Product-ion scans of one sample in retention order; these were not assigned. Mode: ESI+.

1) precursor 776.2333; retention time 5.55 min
223.063;0.07 281.050;0.16 297.083;0.07 341.018;0.14 355.070;0.35
371.101;0.42 429.089;0.21 445.120;0.24 503.107;0.16 519.140;0.06
593.452;0.08 717.442;0.09 741.194;0.20 776.232;1.00

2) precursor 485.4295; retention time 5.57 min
59.062;0.27 267.270;0.02 393.275;0.04 467.348;0.11 467.460;0.04
468.394;0.03 485.435;1.00

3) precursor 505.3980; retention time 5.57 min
59.063;0.28 150.021;0.01 209.087;0.03 219.171;0.09 427.355;0.03
445.368;0.07 470.374;0.06 487.389;0.03 487.457;0.04 488.379;0.04
505.400;1.00

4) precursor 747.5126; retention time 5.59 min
184.072;0.13 301.140;1.00 469.327;0.12 469.363;0.54 575.504;0.15
689.562;0.54 730.545;0.03 741.545;0.05 741.567;0.03 742.536;0.06
743.550;0.05

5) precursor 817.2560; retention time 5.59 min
59.063;0.05 179.106;0.05 184.071;0.09 219.173;0.15 470.226;0.03
564.340;0.02 632.334;0.03 688.390;0.03 730.534;0.33 744.475;0.02
800.525;0.11 805.555;0.04 806.549;0.04 817.256;1.00

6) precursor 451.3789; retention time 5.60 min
151.075;0.10 165.089;0.15 177.089;0.11 179.105;0.06 265.180;0.09
279.192;0.06 293.208;0.07 307.230;0.06 321.242;0.07 335.256;0.06
373.310;0.10 391.320;0.16 409.330;0.40 451.378;1.00

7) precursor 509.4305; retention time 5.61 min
59.063;0.24 119.027;0.04 177.096;0.01 191.103;0.01 279.198;0.02
293.204;0.01 301.140;0.02 373.304;0.01 391.274;0.01 391.325;0.02
409.338;0.06 451.378;0.20 465.203;0.02 509.430;1.00

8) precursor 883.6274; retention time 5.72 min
100.112;0.04 184.072;0.02 185.076;0.01 446.151;0.01 664.338;0.01
665.321;0.01 756.547;0.01 780.533;0.01 780.567;0.01 781.550;0.03
782.559;0.11 783.570;0.01 825.583;0.02 883.628;1.00

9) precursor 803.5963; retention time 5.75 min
184.072;0.03 219.173;1.00 220.177;0.87 221.179;0.28 620.469;0.11
730.465;0.06 744.461;0.12 786.530;0.45

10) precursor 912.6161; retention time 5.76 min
184.072;0.07 854.570;1.00 912.619;0.26

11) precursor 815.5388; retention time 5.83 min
184.072;0.12 756.552;0.08 757.556;1.00 802.536;0.05 806.570;0.08
807.568;0.07

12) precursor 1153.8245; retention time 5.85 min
666.482;0.05 703.575;0.03 704.572;0.02 725.565;0.39 726.549;0.04
726.577;0.05 761.568;0.03 782.587;0.04 802.526;0.11 802.560;0.04
803.529;0.04 806.568;0.03 1123.819;0.06 1153.822;1.00

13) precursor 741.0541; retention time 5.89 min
184.073;0.40 542.490;0.11 551.505;0.07 552.505;0.10 558.462;0.06
595.467;0.07 600.501;0.08 666.486;0.25 682.458;0.38 703.575;0.75
719.461;0.10 725.556;1.00 726.555;0.06 741.049;0.21

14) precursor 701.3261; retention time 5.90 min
184.074;1.00 268.275;0.24 313.278;0.11 415.330;0.12 415.349;0.12
502.346;0.13 532.394;0.23 548.388;0.09 549.401;0.05 550.413;0.14
683.563;0.16 684.456;0.42 684.495;0.26 684.541;0.16

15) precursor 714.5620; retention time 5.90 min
184.073;0.72 542.493;0.18 573.487;0.98 666.488;0.31 667.483;0.05
703.573;1.00 704.571;0.04 704.596;0.06

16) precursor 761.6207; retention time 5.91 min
184.072;0.25 703.574;1.00

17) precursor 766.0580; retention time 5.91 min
184.074;0.42 561.488;0.12 583.471;0.36 645.489;0.12 666.485;0.25
667.484;0.09 703.577;0.65 704.571;0.11 707.464;0.59 707.551;0.10
725.556;1.00 726.559;0.36 727.578;0.12 766.058;0.34

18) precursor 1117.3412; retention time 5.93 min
666.490;0.12 703.570;0.34 725.532;0.16 725.567;0.65 726.562;0.72
728.549;0.08 782.558;0.11 804.526;0.10 804.559;0.22 805.557;0.19
806.555;0.11 806.593;0.08 828.516;0.13 1117.343;1.00

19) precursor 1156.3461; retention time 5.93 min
666.485;0.09 667.485;0.04 703.582;0.07 725.554;0.52 726.563;0.30
727.553;0.04 778.536;0.08 782.570;0.03 783.568;0.03 804.549;0.42
805.562;0.19 806.581;0.03 828.560;0.03 1156.334;1.00

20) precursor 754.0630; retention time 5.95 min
184.072;0.55 542.491;0.12 666.477;0.25 703.574;0.71 704.574;0.08
706.534;0.09 707.540;0.11 708.547;0.08 725.556;1.00 726.565;0.15
728.518;0.10 729.520;0.09 745.485;0.08 754.057;0.27

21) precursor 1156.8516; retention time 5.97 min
703.568;0.09 725.554;0.21 726.559;0.14 728.522;0.10 756.535;0.10
756.569;0.09 778.535;1.00 779.536;0.55 780.554;0.11 782.569;0.09
804.558;0.21 805.552;0.14 806.563;0.10 828.560;0.08

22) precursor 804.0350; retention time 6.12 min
184.074;1.00 185.074;0.06 219.172;0.07 621.483;0.10 745.450;0.06
745.479;0.11 782.571;0.48 783.575;0.66 784.565;0.17 784.611;0.09

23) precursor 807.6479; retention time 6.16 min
86.098;0.05 125.000;0.10 184.072;1.00 184.857;0.06 184.962;0.06
185.075;0.40 496.339;0.04 497.341;0.04 624.503;0.03 804.997;0.29

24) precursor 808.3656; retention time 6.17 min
125.000;0.06 184.073;1.00 185.076;0.49 186.078;0.24 805.998;0.14

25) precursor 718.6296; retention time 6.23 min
184.073;1.00 185.076;0.21 700.580;0.06

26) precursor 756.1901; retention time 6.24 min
184.073;1.00

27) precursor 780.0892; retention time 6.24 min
146.981;0.03 184.074;0.33 185.077;0.04 575.499;0.07 597.485;0.33
721.473;0.40 758.566;0.64 759.572;1.00 760.576;0.53 761.572;0.03

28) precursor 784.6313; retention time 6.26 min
125.000;0.05 184.073;1.00 185.076;0.55 186.077;0.27 782.071;0.12

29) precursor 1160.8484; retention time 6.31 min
184.072;0.10 721.479;0.06 722.489;0.05 758.569;0.71 759.566;0.28
780.548;1.00 781.552;0.54 782.567;0.48 783.565;0.14 784.603;0.04
804.546;0.44 805.545;0.26 806.562;0.09 1160.839;0.65

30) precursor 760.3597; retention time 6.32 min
125.000;0.06 184.073;1.00 185.075;0.53 186.077;0.28 758.152;0.11

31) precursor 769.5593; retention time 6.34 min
184.073;0.14 194.057;0.04 575.503;0.03 576.508;0.04 597.483;0.04
599.500;0.01 600.507;0.07 721.476;0.07 758.569;0.47 759.575;0.06
769.569;1.00

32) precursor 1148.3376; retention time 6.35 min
184.071;0.08 721.466;0.15 746.591;0.11 758.531;0.16 758.574;1.00
759.569;0.13 780.548;0.81 780.581;0.20 781.544;0.09 781.581;0.14
785.596;0.06 808.593;0.06 809.591;0.06 1148.324;0.08

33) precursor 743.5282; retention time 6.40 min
184.073;0.80 315.281;0.04 600.506;0.16 601.510;0.19 602.510;1.00
743.521;0.42

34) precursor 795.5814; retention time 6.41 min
184.072;0.17 623.500;0.11 626.521;0.04 747.492;0.13 784.584;1.00
785.583;0.22 795.571;0.47

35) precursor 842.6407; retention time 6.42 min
184.073;0.12 784.583;1.00

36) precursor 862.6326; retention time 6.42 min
184.072;0.12 806.564;0.55 862.630;1.00

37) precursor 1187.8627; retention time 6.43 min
184.071;0.07 623.496;0.03 747.486;0.07 748.498;0.03 784.584;0.81
785.582;0.41 786.587;0.04 806.565;1.00 807.567;0.61 808.576;0.07
1187.853;0.54

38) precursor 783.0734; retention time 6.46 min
184.073;1.00 185.076;0.09 758.569;0.04 759.570;0.04 780.551;0.05
781.556;0.05

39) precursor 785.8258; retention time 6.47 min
86.098;0.04 125.000;0.09 184.073;1.00 184.962;0.05 185.075;0.38
496.339;0.03 497.342;0.04 783.083;0.21

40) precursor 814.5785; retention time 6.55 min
184.073;0.32 755.498;0.07 758.569;1.00 796.580;0.04 810.596;0.04

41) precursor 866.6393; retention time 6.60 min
184.072;0.10 808.583;1.00 810.587;0.09 866.638;0.60

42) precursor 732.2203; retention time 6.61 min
184.073;1.00 185.076;0.13 714.591;0.04

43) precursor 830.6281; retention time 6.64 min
184.072;0.20 219.173;0.06 647.499;0.13 757.500;0.05 771.484;0.11
771.511;0.04 772.589;1.00 813.559;0.13

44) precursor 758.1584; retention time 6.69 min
184.073;1.00 185.075;0.07

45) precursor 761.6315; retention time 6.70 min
86.097;0.05 125.000;0.12 184.072;1.00 184.857;0.08 184.964;0.04
185.074;0.47 496.340;0.04 497.344;0.06 578.522;0.04 759.162;0.28

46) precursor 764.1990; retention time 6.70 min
125.000;0.03 184.073;0.96 185.076;0.44 186.078;0.41 187.080;0.08
579.534;1.00 761.585;0.05 762.154;0.04

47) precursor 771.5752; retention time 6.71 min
184.073;0.37 185.076;0.03 577.522;0.03 599.502;0.09 723.493;0.16
760.586;1.00 761.586;0.18

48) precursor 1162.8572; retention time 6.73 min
599.502;0.06 723.491;0.12 724.480;0.03 760.592;0.05 761.587;0.03
782.565;0.90 783.576;0.49 805.637;0.04 1162.861;1.00

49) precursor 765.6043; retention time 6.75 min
184.073;0.05 579.534;0.11 580.537;1.00

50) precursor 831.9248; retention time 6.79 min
184.073;0.33 627.534;0.04 649.515;0.51 773.507;0.53 786.600;0.08
810.601;0.86 811.602;1.00 812.608;0.20

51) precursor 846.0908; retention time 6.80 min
184.073;0.18 651.516;0.04 786.604;0.09 787.599;1.00 788.606;0.28
832.589;0.04 834.599;0.13 835.595;0.06

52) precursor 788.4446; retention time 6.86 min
125.000;0.07 184.072;1.00 185.075;0.55 186.077;0.30 786.093;0.14

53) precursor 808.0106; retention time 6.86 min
184.073;0.40 185.076;0.04 603.534;0.04 625.514;0.18 749.508;0.32
786.599;0.82 787.599;1.00 788.597;0.33

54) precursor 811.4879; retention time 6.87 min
86.097;0.04 125.000;0.09 184.072;1.00 184.962;0.06 185.075;0.36
524.369;0.04 525.374;0.05 809.015;0.22

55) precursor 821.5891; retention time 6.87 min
184.072;0.35 194.052;0.04 628.537;0.03 649.521;0.16 773.502;0.13
786.598;0.05 808.568;0.04 809.569;0.03 810.602;1.00 811.603;0.31
812.618;0.06

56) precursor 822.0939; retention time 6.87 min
184.072;0.37 185.077;0.03 649.507;0.11 649.537;0.06 650.530;0.11
773.484;0.04 773.516;0.10 774.508;0.18 786.600;0.09 809.590;0.05
810.598;1.00 811.605;0.89 812.591;0.07 822.091;0.19

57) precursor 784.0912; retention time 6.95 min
184.072;1.00 185.076;0.07 759.581;0.03 764.620;0.03 781.580;0.06
782.108;0.05 782.560;0.04

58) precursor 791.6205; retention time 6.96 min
184.073;0.10 185.075;0.03 186.080;0.03 613.522;0.02 650.522;0.04
651.539;0.02 737.504;0.02 748.495;0.02 774.598;0.15 775.586;0.02
775.614;0.02 786.598;0.14 787.603;0.05 791.617;1.00

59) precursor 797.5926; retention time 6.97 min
184.073;0.50 185.076;0.04 608.567;0.06 614.519;0.09 625.518;0.09
628.538;0.08 738.512;0.15 749.509;0.13 786.599;1.00 787.605;0.11

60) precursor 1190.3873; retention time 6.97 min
184.075;0.06 625.517;0.06 749.502;0.08 774.605;0.08 786.602;0.94
787.603;0.18 796.574;0.04 808.584;1.00 809.591;0.15 834.600;0.03
1190.384;0.77

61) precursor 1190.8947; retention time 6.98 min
184.073;0.10 774.603;0.15 775.615;0.06 786.601;0.99 787.607;0.49
788.600;0.05 796.593;0.05 808.580;0.99 809.583;0.60 810.606;0.14
812.621;0.07 832.581;0.05 834.608;0.05 1190.880;1.00

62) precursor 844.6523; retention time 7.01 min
184.072;0.10 786.601;1.00 844.645;0.38

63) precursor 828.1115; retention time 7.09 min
184.073;1.00 784.532;0.12 812.613;0.36 813.615;0.41 814.633;0.17
818.634;0.11 819.630;0.11 820.620;0.22 821.622;0.31 822.591;0.18
822.614;0.15 822.639;0.11 825.599;0.16 825.630;0.19

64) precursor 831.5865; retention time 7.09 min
184.072;0.05 506.362;0.06 528.349;0.07 629.539;0.02 669.618;0.01
678.464;0.01 689.456;0.03 773.619;0.08 812.622;0.06 813.635;0.01
825.635;0.01 828.574;0.01 828.930;0.01 831.588;1.00

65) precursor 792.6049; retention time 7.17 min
184.072;0.12 185.076;0.02 186.077;0.01 607.560;0.04 639.536;0.01
651.540;0.04 725.522;0.01 733.516;0.02 762.602;0.11 763.517;0.01
763.599;0.02 784.585;0.13 785.597;0.01 792.616;1.00

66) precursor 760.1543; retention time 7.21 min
184.073;1.00 185.076;0.09

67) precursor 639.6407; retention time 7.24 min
88.113;0.28 208.030;0.02 215.141;0.01 264.266;0.11 311.284;0.02
510.172;0.01 510.189;0.05 516.540;0.02 534.525;0.22 552.530;0.09
552.557;0.05 622.318;0.16 622.340;0.03 639.637;1.00

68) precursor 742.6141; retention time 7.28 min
120.966;0.06 164.007;0.28 184.072;1.00 429.232;0.05 579.532;0.47
601.511;0.74 699.489;0.74 740.177;0.04

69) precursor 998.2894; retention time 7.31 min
266.996;0.01 281.050;0.05 341.014;0.04 355.067;0.14 371.099;0.16
429.084;0.11 445.120;0.10 503.101;0.05 519.139;0.02 579.533;0.08
720.553;0.10 810.596;0.02 963.242;0.10 998.286;1.00

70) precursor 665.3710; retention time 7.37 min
159.078;0.04 215.143;0.10 259.075;0.04 271.208;0.05 279.113;0.06
297.127;0.05 315.134;0.04 361.098;0.05 417.157;0.03 511.199;0.09
567.262;0.61 605.314;0.26 623.325;1.00 665.371;0.37

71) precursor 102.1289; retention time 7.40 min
60.047;1.00 60.082;0.23 102.127;0.75

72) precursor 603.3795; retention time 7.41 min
161.134;0.33 223.049;0.19 264.252;0.32 265.276;0.64 325.137;0.47
369.344;0.62 369.359;1.00 545.355;0.46 585.560;0.47 585.621;0.47
586.491;0.32

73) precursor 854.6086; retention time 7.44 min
184.072;0.27 219.174;1.00 436.297;0.11 671.623;0.30 784.512;0.12
784.544;0.20 794.569;0.09 795.513;0.35 795.607;0.60 796.622;0.79
798.532;0.14 819.673;0.08 821.619;0.09 822.642;0.13

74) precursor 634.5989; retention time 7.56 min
239.149;0.27 269.225;0.07 287.236;0.08 313.273;1.00 335.256;0.06
337.271;0.28 339.286;0.28 361.283;0.09 421.360;0.06 599.499;0.41
617.166;0.10 617.412;0.08 617.444;0.09 617.513;0.49

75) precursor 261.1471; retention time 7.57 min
98.972;0.99 99.978;1.00 139.995;0.13 141.003;0.26 226.148;0.50

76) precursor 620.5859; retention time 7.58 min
89.060;0.02 133.084;0.04 161.119;0.03 183.210;0.02 197.227;0.02
262.251;0.06 315.289;0.03 359.322;0.02 376.346;0.02 525.229;0.02
537.263;0.02 602.590;0.19 603.417;0.02 620.587;1.00

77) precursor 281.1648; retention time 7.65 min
121.027;0.03 149.023;0.52 150.026;0.78 151.028;1.00 205.086;0.04
206.092;0.06 207.092;0.13 281.165;0.17

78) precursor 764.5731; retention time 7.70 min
101.109;0.02 102.129;0.06 495.271;0.02 551.319;0.01 551.341;0.02
579.537;0.28 607.388;0.02 607.421;0.01 623.577;0.03 663.450;0.10
663.484;0.02 764.566;1.00

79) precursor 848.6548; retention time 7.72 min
184.073;0.14 790.634;0.82 848.660;1.00

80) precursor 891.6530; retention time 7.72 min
626.579;0.05 750.574;0.17 790.634;0.05 809.648;0.87 891.652;1.00

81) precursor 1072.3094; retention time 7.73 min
223.066;0.01 267.000;0.01 281.049;0.03 297.082;0.01 341.020;0.02
355.071;0.11 371.102;0.11 415.037;0.01 429.090;0.09 445.121;0.07
503.107;0.04 519.141;0.02 1037.275;0.09 1072.309;1.00

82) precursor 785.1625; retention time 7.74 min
184.072;0.85 185.077;0.08 623.628;0.07 642.570;0.05 642.586;0.14
643.591;0.45 644.600;1.00 725.472;0.10 726.502;0.19 759.568;0.24
760.556;0.13 782.571;0.08

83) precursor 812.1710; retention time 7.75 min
184.073;0.72 626.584;0.13 629.543;0.13 750.583;0.14 752.588;0.21
753.530;0.21 753.567;0.28 776.587;0.13 777.606;0.13 787.668;0.61
788.673;0.64 809.649;1.00 810.656;0.74 812.167;0.34

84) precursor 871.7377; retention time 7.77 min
184.073;0.13 813.684;1.00 871.735;0.27

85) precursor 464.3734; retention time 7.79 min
74.098;0.67 223.073;0.05 301.137;0.10 302.141;0.04 343.021;0.07
382.413;0.05 404.798;0.08 413.810;0.16 429.092;0.06 429.355;0.05
429.374;0.10 447.124;0.13 447.356;0.10 464.378;1.00

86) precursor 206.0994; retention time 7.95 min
64.927;0.07 104.992;0.05 119.037;0.05 122.027;0.10 149.025;0.64
150.029;1.00 150.102;0.08 164.121;0.12 164.953;0.59 165.000;0.12
171.104;0.12 171.963;0.12 182.960;0.06 192.952;0.13

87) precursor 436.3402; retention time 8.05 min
88.109;0.03 127.151;0.03 149.023;0.43 261.036;0.14 279.157;0.07
353.200;0.03 377.114;0.06 377.127;0.05 391.276;0.34 391.306;0.07
395.094;0.05 419.322;0.07 419.344;0.10 436.337;1.00

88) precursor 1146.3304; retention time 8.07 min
281.049;0.03 297.079;0.01 341.016;0.02 355.069;0.11 371.100;0.13
429.087;0.11 445.118;0.10 503.105;0.05 519.141;0.02 577.119;0.01
651.146;0.01 1095.249;0.01 1111.285;0.14 1146.324;1.00

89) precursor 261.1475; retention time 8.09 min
86.066;0.13 98.977;0.94 99.979;0.72 141.012;0.16 159.000;1.00
160.034;0.17 201.010;0.88 201.070;0.39 243.115;0.11

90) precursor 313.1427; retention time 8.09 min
65.043;0.03 91.056;0.64 149.022;1.00 187.036;0.03 205.087;0.31
239.055;0.07 269.026;0.05

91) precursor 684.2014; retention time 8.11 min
147.065;0.01 207.032;0.02 221.083;0.04 266.999;0.02 281.052;0.03
295.100;0.01 341.018;0.14 355.072;0.11 400.985;0.02 429.089;0.25
616.182;0.01 666.648;0.01 684.204;1.00

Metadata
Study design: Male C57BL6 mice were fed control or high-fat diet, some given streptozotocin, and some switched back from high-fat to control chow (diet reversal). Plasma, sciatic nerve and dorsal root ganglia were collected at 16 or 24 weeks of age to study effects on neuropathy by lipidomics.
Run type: pooled QC
Data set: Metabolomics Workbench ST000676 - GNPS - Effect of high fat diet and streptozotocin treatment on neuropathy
